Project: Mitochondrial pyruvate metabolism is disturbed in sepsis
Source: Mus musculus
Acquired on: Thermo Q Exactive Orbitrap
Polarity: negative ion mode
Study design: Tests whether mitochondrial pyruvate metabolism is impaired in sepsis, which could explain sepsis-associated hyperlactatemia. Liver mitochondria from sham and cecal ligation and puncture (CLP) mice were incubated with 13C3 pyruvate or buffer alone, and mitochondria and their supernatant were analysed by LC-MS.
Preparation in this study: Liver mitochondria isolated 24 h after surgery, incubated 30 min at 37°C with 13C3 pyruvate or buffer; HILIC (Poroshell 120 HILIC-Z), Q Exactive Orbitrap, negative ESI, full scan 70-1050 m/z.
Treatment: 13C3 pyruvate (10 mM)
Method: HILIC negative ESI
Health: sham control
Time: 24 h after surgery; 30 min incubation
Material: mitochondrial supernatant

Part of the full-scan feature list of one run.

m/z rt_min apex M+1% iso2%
461.262 23.10 5.6e5 - -
512.334 23.10 5.1e5 - -
315.227 23.10 3.8e5 - -
326.068 23.10 3.7e5 - -
485.286 23.10 3.3e5 - -
308.146 23.11 2.0e6 - -
415.244 23.11 5.1e5 - -
281.222 23.11 4.0e5 - -
483.307 23.11 3.3e5 - -
454.299 23.12 2.2e6 14 -
227.142 23.12 1.6e6 - -
220.134 23.12 7.8e5 - -
467.276 23.12 5.4e5 - -
280.154 23.13 4.3e5 - -
173.118 23.13 3.5e5 - -
238.144 23.14 3.7e6 - -
436.218 23.14 3.3e6 - -
262.121 23.14 5.0e5 - -
493.328 23.14 4.8e5 - -
299.185 23.14 3.8e5 - -
499.302 23.14 3.8e5 - -
229.151 23.14 3.6e5 - -
439.317 23.14 3.5e5 - -
523.339 23.14 3.1e5 - -
481.291 23.15 1.3e6 - -
456.315 23.15 6.5e5 - -
465.296 23.15 4.1e5 - -
513.318 23.15 3.8e5 - -
453.296 23.16 8.7e6 - -
226.150 23.16 2.6e6 12 -
298.164 23.16 1.7e6 - -
342.154 23.16 3.9e5 - -
386.253 23.16 3.2e5 - -
322.131 23.17 1.5e6 - -
209.105 23.17 1.2e6 - -
497.322 23.17 5.5e5 - -
194.082 23.17 5.3e5 - -
226.150 23.18 2.1e6 15 -
580.433 23.19 6.1e5 - -
226.156 23.19 5.1e5 - -
309.150 23.19 3.4e5 - -
483.271 23.19 3.1e5 - -
228.151 23.20 2.7e6 - -
271.246 23.20 1.0e6 - -
271.165 23.20 6.1e5 - -
437.222 23.20 5.3e5 - -
482.295 23.20 4.6e5 - -
401.264 23.20 4.0e5 - -
248.165 23.20 3.6e5 - -
336.147 23.20 3.3e5 - -
195.102 23.20 3.0e5 - -
223.145 23.21 5.3e6 14 -
525.354 23.21 1.1e6 32 -
225.100 23.21 8.1e5 - -
172.134 23.21 5.3e5 - -
97.066 23.21 3.2e5 - -
450.296 23.22 5.6e5 - -
507.344 23.23 1.8e6 31 -
169.123 23.23 6.3e5 - -
509.287 23.23 3.3e5 - -
226.150 23.24 1.9e6 - -
354.063 23.24 1.1e6 - -
226.153 23.24 8.7e5 - -
226.154 23.24 4.1e5 - -
353.279 23.25 8.4e6 21 -
165.056 23.25 5.9e5 - -
270.243 23.26 6.2e6 - -
388.196 23.26 3.4e5 - -
468.344 23.26 3.1e5 - -
314.159 23.30 1.4e6 17 -
262.180 23.30 1.1e6 - -
328.248 23.30 9.9e5 - -
256.143 23.30 3.8e5 - -
225.160 23.31 3.3e5 - -
179.108 23.32 3.6e5 - -
201.113 23.33 2.0e6 - -
244.118 23.33 1.5e6 - -
373.233 23.33 3.4e5 - -
315.118 23.34 7.3e5 - -
325.175 23.34 7.0e5 - -
539.333 23.34 5.1e5 - -
271.154 23.35 1.1e6 - -
282.133 23.37 3.8e6 17 -
372.201 23.37 9.9e5 - -
164.084 23.37 3.1e5 - -
301.212 23.38 1.5e6 17 -
99.009 23.38 9.2e5 - -
210.113 23.39 6.0e6 11 -
180.103 23.39 2.4e6 11 -
224.092 23.39 1.3e6 - -
316.138 23.39 3.4e5 - -
226.140 23.40 4.9e5 - -
100.077 23.40 4.7e5 - -
348.156 23.40 3.1e5 - -
297.180 23.42 4.9e5 - -
314.196 23.45 2.3e6 18 -
300.144 23.45 1.1e6 - -
241.191 23.45 9.9e5 - -
185.118 23.45 8.1e5 - -
245.158 23.45 6.7e5 - -
